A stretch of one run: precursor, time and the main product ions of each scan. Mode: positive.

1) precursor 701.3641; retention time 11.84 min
m/z (Th)	Abund
177.125	20
189.043	12
677.177	14
678.360	138
678.860	125
693.403	24
694.566	25
696.563	14
698.646	40
699.054	14
699.283	20
699.415	20
699.763	28
701.364	999

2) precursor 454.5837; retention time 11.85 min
m/z (Th)	Abund
89.058	268
221.139	470
243.114	497
244.079	92
439.892	432
445.252	297
447.914	999
448.325	94
452.507	175
452.824	147

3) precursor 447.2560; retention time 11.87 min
m/z (Th)	Abund
89.061	11
133.087	13
155.097	6
188.103	5
199.130	13
221.138	5
232.132	16
265.166	7
287.682	5
353.197	15
441.924	16
447.256	999

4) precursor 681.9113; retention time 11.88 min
m/z (Th)	Abund
89.061	16
133.086	20
166.090	22
188.101	12
232.128	15
254.145	22
641.752	11
674.527	11
676.062	10
679.094	23
679.505	11
679.629	13
680.385	21
681.904	999

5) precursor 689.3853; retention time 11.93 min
m/z (Th)	Abund
89.058	12
133.090	6
232.130	10
306.160	7
403.210	6
659.385	8
676.799	6
681.401	18
684.564	15
686.098	15
687.603	15
687.667	21
687.792	20
689.385	999

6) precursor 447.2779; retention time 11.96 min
m/z (Th)	Abund
88.050	5
89.060	12
124.079	6
133.086	29
155.101	20
177.113	34
199.125	21
221.140	56
243.153	74
265.165	38
287.182	9
309.192	18
353.220	9
447.277	999

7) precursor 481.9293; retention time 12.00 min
m/z (Th)	Abund
73.031	19
73.064	15
89.060	104
122.041	16
133.087	23
146.096	17
176.095	18
177.116	36
189.041	22
262.120	23
284.129	17
467.257	22
467.916	17
481.929	999

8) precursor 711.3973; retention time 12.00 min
m/z (Th)	Abund
133.085	12
188.104	25
526.784	16
596.072	5
653.313	5
681.401	12
681.902	9
689.386	8
703.408	15
703.909	9
707.596	18
711.397	999

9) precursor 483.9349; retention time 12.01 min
m/z (Th)	Abund
67.014	36
67.057	20
89.059	75
111.043	228
126.038	20
133.051	27
133.088	35
175.054	43
176.069	30
182.059	34
195.058	21
219.085	14
469.908	22
483.932	999

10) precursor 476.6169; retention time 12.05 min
m/z (Th)	Abund
73.067	192
89.060	462
90.063	239
102.065	185
133.085	665
177.113	629
199.127	385
221.138	936
243.153	999
265.167	979
287.180	811
353.219	207
368.233	205
441.276	327

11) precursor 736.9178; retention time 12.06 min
m/z (Th)	Abund
736.417	999
736.919	848

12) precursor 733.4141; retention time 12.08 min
m/z (Th)	Abund
89.061	28
111.041	11
166.088	10
254.140	7
262.129	14
426.231	7
540.737	14
703.410	11
703.909	9
710.073	7
718.418	7
725.923	7
727.485	16
733.410	999

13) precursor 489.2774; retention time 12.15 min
m/z (Th)	Abund
89.062	9
175.087	5
210.116	10
233.790	23
243.149	12
265.169	9
276.157	8
292.830	9
306.171	5
366.218	8
418.964	9
478.893	7
486.315	5
489.277	999

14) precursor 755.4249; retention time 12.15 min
m/z (Th)	Abund
133.083	7
188.102	9
479.228	7
676.633	16
707.074	15
719.665	11
725.424	11
725.914	6
747.432	9
752.233	15
753.424	11
755.423	999

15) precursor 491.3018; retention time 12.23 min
m/z (Th)	Abund
89.060	12
124.080	7
133.086	21
155.097	9
190.121	7
199.128	21
221.139	23
243.153	31
265.166	35
309.193	10
331.203	7
353.217	7
419.256	12
491.302	999

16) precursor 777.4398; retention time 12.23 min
m/z (Th)	Abund
89.056	8
133.087	14
157.059	7
188.099	10
704.218	7
714.148	18
747.433	8
747.944	15
764.247	7
769.952	7
771.373	18
774.712	18
775.058	17
777.435	999

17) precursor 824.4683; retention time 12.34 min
m/z (Th)	Abund
823.974	21
824.469	999

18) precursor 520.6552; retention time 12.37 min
m/z (Th)	Abund
89.059	12
124.083	6
133.087	20
177.112	14
199.128	11
221.140	23
243.154	38
265.166	27
287.176	13
309.193	10
331.198	7
353.218	9
491.964	7
520.655	999

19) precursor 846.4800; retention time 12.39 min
m/z (Th)	Abund
133.083	6
823.515	10
842.790	10
843.136	10
844.096	10
844.317	11
846.484	999

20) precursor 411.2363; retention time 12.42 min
m/z (Th)	Abund
133.088	37
155.101	32
177.111	21
190.121	19
199.128	29
219.112	24
221.141	65
233.789	60
248.798	24
277.817	44
362.220	16
407.247	26
407.487	18
411.236	999

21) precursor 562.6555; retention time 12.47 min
m/z (Th)	Abund
89.060	16
133.086	13
175.091	19
177.112	28
221.146	20
278.149	15
298.166	11
380.878	11
410.867	12
533.666	11
542.663	18
546.386	19
548.319	13
562.655	999

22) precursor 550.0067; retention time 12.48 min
m/z (Th)	Abund
89.059	8
133.085	30
177.112	13
199.126	11
221.140	24
243.152	18
265.165	17
287.179	17
309.190	12
353.215	9
397.250	12
419.256	6
485.293	6
550.005	999

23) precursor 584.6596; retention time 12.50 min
m/z (Th)	Abund
232.129	9
456.029	10
475.960	7
564.680	62
565.013	48
565.342	20
569.971	14
570.303	8
571.990	10
584.658	999

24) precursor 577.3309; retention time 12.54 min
m/z (Th)	Abund
133.085	8
134.091	5
155.066	14
177.110	11
188.103	8
460.733	8
557.318	18
557.676	8
572.006	7
575.467	8
577.331	999

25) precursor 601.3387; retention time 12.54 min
m/z (Th)	Abund
111.041	12
133.085	6
148.012	6
177.115	6
221.139	17
361.137	6
585.321	7
586.660	18
593.992	11
594.066	12
595.014	13
601.339	999

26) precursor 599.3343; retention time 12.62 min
m/z (Th)	Abund
243.147	42
262.125	20
294.831	31
314.868	17
402.921	17
419.270	14
506.711	16
570.362	45
579.370	61
579.688	42
585.029	30
599.333	999

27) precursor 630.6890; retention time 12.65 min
m/z (Th)	Abund
177.114	7
188.098	16
265.139	11
555.956	7
557.524	14
566.352	13
614.696	6
617.915	16
623.323	8
623.684	9
627.620	16
630.690	999

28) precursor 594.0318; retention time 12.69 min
m/z (Th)	Abund
133.088	6
168.110	8
177.113	16
199.129	16
221.138	37
243.153	13
265.165	23
331.206	8
352.207	9
353.718	5
440.315	5
441.264	10
485.301	14
594.032	999

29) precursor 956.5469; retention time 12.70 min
m/z (Th)	Abund
956.060	19
956.311	6
956.549	999

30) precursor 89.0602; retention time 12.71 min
m/z (Th)	Abund
56.942	321
60.987	999

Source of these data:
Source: Mus musculus
Acquired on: 6545 Q-TOF LC/MS
Run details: extract: chloroform-methanol-water (1:3:1); treatment: ARDS, LPS; latitude and longitude as deposited: 40.00 N, 83.02 W; health: ARDS; material: bronchoalveolar lavage fluid
Data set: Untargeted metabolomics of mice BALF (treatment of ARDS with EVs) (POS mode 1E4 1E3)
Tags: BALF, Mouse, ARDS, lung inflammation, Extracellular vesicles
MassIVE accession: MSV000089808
